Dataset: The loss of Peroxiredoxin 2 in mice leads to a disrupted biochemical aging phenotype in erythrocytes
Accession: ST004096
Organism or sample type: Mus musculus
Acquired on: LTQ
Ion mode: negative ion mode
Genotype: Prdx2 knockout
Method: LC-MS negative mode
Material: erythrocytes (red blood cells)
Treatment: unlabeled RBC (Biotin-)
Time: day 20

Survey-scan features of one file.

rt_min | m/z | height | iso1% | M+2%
2.14 | 939.7 | 3.8e3 | - | -
2.14 | 834.8 | 3.7e3 | 52 | -
2.14 | 308.0 | 2.8e3 | - | -
2.14 | 299.3 | 1.7e3 | - | -
2.14 | 453.2 | 1.5e3 | - | -
2.14 | 478.2 | 1.3e3 | - | -
2.14 | 860.2 | 1.3e3 | - | -
2.15 | 623.6 | 3.5e3 | - | -
2.15 | 230.2 | 3.1e3 | - | -
2.15 | 462.3 | 2.4e3 | - | -
2.15 | 309.0 | 1.4e3 | - | -
2.15 | 622.7 | 1.4e3 | - | -
2.16 | 206.3 | 7.0e3 | - | -
2.16 | 339.1 | 4.0e3 | 23 | 20
2.16 | 648.0 | 2.1e3 | 58 | -
2.16 | 291.2 | 1.6e3 | - | -
2.16 | 427.2 | 1.5e3 | 42 | -
2.16 | 438.5 | 2.4e3 | - | -
2.16 | 252.2 | 2.3e3 | - | -
2.16 | 663.6 | 1.6e3 | - | -
2.17 | 203.1 | 4.3e3 | - | -
2.17 | 455.3 | 1.7e3 | - | -
2.17 | 329.3 | 1.6e3 | - | -
2.17 | 670.4 | 1.5e3 | - | -
2.21 | 417.3 | 3.0e3 | - | -
2.21 | 316.7 | 2.6e3 | - | -
2.22 | 192.1 | 1.1e4 | - | -
2.22 | 238.1 | 1.7e3 | - | -
2.22 | 314.6 | 1.3e3 | - | -
2.23 | 784.2 | 5.7e3 | 30 | -
2.24 | 191.2 | 3.7e3 | - | -
2.24 | 260.6 | 1.4e3 | - | -
2.25 | 311.2 | 1.7e3 | - | -
2.25 | 453.1 | 1.6e3 | - | -
2.25 | 226.2 | 1.7e3 | - | -
2.27 | 261.2 | 1.5e3 | - | -
2.28 | 144.3 | 4.5e3 | - | -
2.28 | 266.5 | 1.8e3 | - | -
2.28 | 558.2 | 1.5e3 | - | -
2.30 | 250.2 | 2.2e3 | - | -
2.30 | 417.2 | 1.9e3 | - | -
2.30 | 246.9 | 1.6e3 | - | -
2.30 | 237.1 | 1.3e3 | - | -
2.31 | 391.0 | 2.5e3 | 40 | -
2.32 | 250.9 | 2.2e3 | - | -
2.33 | 274.9 | 2.0e3 | - | -
2.33 | 286.8 | 1.3e3 | - | -
2.34 | 242.3 | 1.8e3 | - | -
2.34 | 330.3 | 1.7e3 | - | -
2.34 | 476.0 | 1.7e3 | - | -
2.35 | 383.2 | 5.8e3 | 19 | -
2.37 | 244.8 | 3.3e3 | - | -
2.37 | 280.3 | 1.4e3 | - | -
2.40 | 295.1 | 2.2e3 | - | -
2.40 | 223.1 | 2.2e3 | - | -
2.42 | 274.2 | 1.9e3 | - | -
2.43 | 206.2 | 4.0e3 | - | -
2.43 | 210.1 | 2.2e3 | - | -
2.44 | 238.1 | 4.3e3 | - | -
2.44 | 120.3 | 3.6e3 | - | -
2.44 | 202.2 | 1.5e3 | - | -
2.44 | 239.1 | 2.2e3 | - | -
2.44 | 266.6 | 1.6e3 | - | -
2.45 | 416.8 | 1.4e3 | - | -
2.46 | 418.3 | 1.4e3 | - | -
2.47 | 126.2 | 1.0e4 | - | -
2.47 | 228.3 | 2.7e3 | - | -
2.47 | 316.5 | 2.3e3 | - | -
2.47 | 273.0 | 1.7e3 | - | -
2.48 | 272.1 | 4.2e3 | - | -
2.48 | 271.4 | 2.3e3 | - | -
2.48 | 333.4 | 1.7e3 | - | -
2.49 | 254.4 | 1.0e4 | - | -
2.49 | 315.1 | 1.6e3 | - | -
2.49 | 315.8 | 1.5e3 | - | -
2.50 | 312.5 | 2.0e3 | - | -
2.51 | 216.1 | 1.5e3 | - | -
2.51 | 299.2 | 1.4e3 | - | -
2.52 | 328.8 | 3.1e3 | - | -
2.52 | 244.3 | 2.1e3 | - | -
2.52 | 258.3 | 1.4e3 | - | -
2.53 | 427.3 | 5.9e3 | 26 | 14
2.53 | 237.1 | 3.5e3 | - | -
2.53 | 316.4 | 1.9e3 | - | -
2.53 | 272.7 | 1.5e3 | - | -
2.54 | 148.1 | 7.6e3 | - | -
2.55 | 329.5 | 2.0e3 | - | -
2.58 | 142.3 | 1.8e3 | - | -
2.58 | 274.9 | 1.4e3 | - | -
2.59 | 357.0 | 3.3e3 | 29 | -
2.59 | 328.3 | 1.4e3 | - | -
2.60 | 300.6 | 1.8e3 | - | -
2.61 | 170.2 | 4.0e3 | - | -
2.61 | 261.1 | 1.7e3 | - | -
2.62 | 389.1 | 4.2e3 | 24 | -
2.62 | 240.1 | 1.8e3 | - | -
2.63 | 363.4 | 1.8e3 | - | -
2.64 | 194.2 | 4.9e3 | - | -
2.64 | 316.6 | 2.3e3 | - | -
2.64 | 246.0 | 1.4e3 | - | -
2.64 | 440.4 | 1.3e3 | - | -
2.65 | 204.2 | 1.5e3 | - | -
2.66 | 315.0 | 1.3e3 | - | -
2.66 | 226.1 | 1.3e3 | - | -
2.66 | 225.1 | 3.4e3 | - | -
2.66 | 286.8 | 3.2e3 | 16 | -
2.67 | 286.4 | 2.1e3 | - | -
2.67 | 252.3 | 1.5e3 | - | -
2.68 | 471.3 | 5.4e3 | 40 | -
2.68 | 301.0 | 2.6e3 | - | -
2.69 | 471.1 | 4.0e3 | - | -
2.69 | 156.4 | 3.1e3 | - | -
2.69 | 266.6 | 2.5e3 | - | -
2.69 | 237.1 | 2.2e3 | - | -
2.70 | 187.1 | 8.9e3 | - | -
2.70 | 250.8 | 3.5e3 | 24 | -
2.71 | 367.0 | 2.9e3 | - | -
2.71 | 460.2 | 2.7e3 | 47 | -
2.71 | 329.2 | 2.3e3 | - | -
2.71 | 316.4 | 1.7e3 | - | -
2.71 | 368.2 | 1.6e3 | - | -
2.72 | 373.9 | 1.4e3 | - | -
2.73 | 499.3 | 1.5e3 | - | -
2.73 | 326.4 | 1.3e3 | - | -
2.73 | 203.1 | 3.6e3 | - | -
2.73 | 328.7 | 2.6e3 | - | -
2.74 | 238.2 | 6.1e3 | - | -
2.74 | 249.1 | 1.6e3 | - | -
2.75 | 120.3 | 3.2e3 | - | -
2.75 | 350.6 | 1.8e3 | - | -
2.76 | 177.1 | 5.1e3 | - | -
2.76 | 216.8 | 2.7e3 | - | -
2.76 | 330.8 | 1.9e3 | - | -
2.76 | 272.5 | 1.3e3 | - | -
2.77 | 220.2 | 1.5e3 | - | -
2.78 | 334.6 | 2.4e3 | - | -
2.79 | 191.1 | 4.5e3 | - | -
2.79 | 242.4 | 2.2e3 | - | -
2.79 | 351.0 | 1.5e3 | - | -
2.79 | 228.2 | 3.5e3 | - | -
2.79 | 300.3 | 1.8e3 | - | -
2.81 | 413.2 | 6.3e3 | 37 | -
2.81 | 540.1 | 1.7e3 | - | -
2.81 | 370.8 | 1.5e3 | - | -
2.82 | 228.9 | 8.4e3 | - | -
2.82 | 515.4 | 4.2e3 | 42 | 23
2.82 | 250.7 | 3.4e3 | - | -
2.82 | 440.6 | 1.4e3 | - | -
2.82 | 412.2 | 1.5e3 | - | -
2.84 | 328.6 | 3.1e3 | - | -
2.84 | 273.0 | 1.5e3 | - | -
2.85 | 128.3 | 1.6e3 | - | -
2.85 | 326.9 | 1.6e3 | - | -
2.85 | 280.3 | 1.5e3 | - | -
2.85 | 574.2 | 1.4e3 | - | -
2.85 | 474.5 | 1.4e3 | - | -
2.85 | 316.4 | 2.0e3 | - | -
2.85 | 208.4 | 1.8e3 | - | -
2.86 | 312.6 | 2.3e3 | - | -
2.87 | 267.1 | 2.3e3 | - | -
2.88 | 270.3 | 2.6e3 | - | -
2.89 | 223.1 | 8.4e3 | 15 | -
2.89 | 295.4 | 2.4e3 | - | -
2.89 | 363.1 | 1.9e3 | - | -
2.89 | 222.1 | 1.8e3 | - | -
2.89 | 862.6 | 1.7e3 | - | -
2.89 | 284.2 | 6.8e3 | - | -
2.89 | 257.3 | 4.4e3 | - | -
2.89 | 494.7 | 3.8e3 | - | -
2.89 | 296.3 | 2.2e3 | - | -
2.89 | 641.5 | 2.2e3 | - | -
2.89 | 287.1 | 2.0e3 | - | -
2.89 | 302.4 | 1.6e3 | - | -
2.89 | 823.1 | 1.6e3 | - | -
2.89 | 402.6 | 1.3e3 | - | -
2.89 | 359.3 | 1.3e3 | - | -
2.89 | 458.8 | 1.3e3 | - | -
2.90 | 260.7 | 9.0e3 | - | -
2.90 | 285.2 | 2.9e3 | - | -
2.90 | 301.0 | 2.3e3 | - | -
2.90 | 278.2 | 2.0e3 | - | -
2.90 | 265.7 | 1.7e3 | - | -
2.90 | 496.9 | 1.7e3 | - | -
2.90 | 419.1 | 1.4e4 | 34 | -
2.90 | 234.0 | 1.3e4 | 24 | -
2.90 | 282.0 | 1.1e4 | - | -
2.90 | 421.2 | 1.1e4 | 17 | 22
2.90 | 236.0 | 8.2e3 | - | -
2.90 | 258.2 | 5.4e3 | - | -
2.90 | 820.8 | 2.9e3 | - | -
2.90 | 193.1 | 2.7e3 | - | -
2.90 | 657.9 | 2.3e3 | - | -
2.90 | 435.0 | 2.1e3 | - | -
2.90 | 221.3 | 2.0e3 | - | -
2.90 | 822.7 | 1.8e3 | - | -
2.90 | 391.1 | 1.8e3 | - | -
2.90 | 436.7 | 1.7e3 | - | -
2.90 | 353.4 | 1.4e3 | - | -
2.90 | 300.0 | 1.4e3 | - | -
2.91 | 316.9 | 5.4e3 | - | -
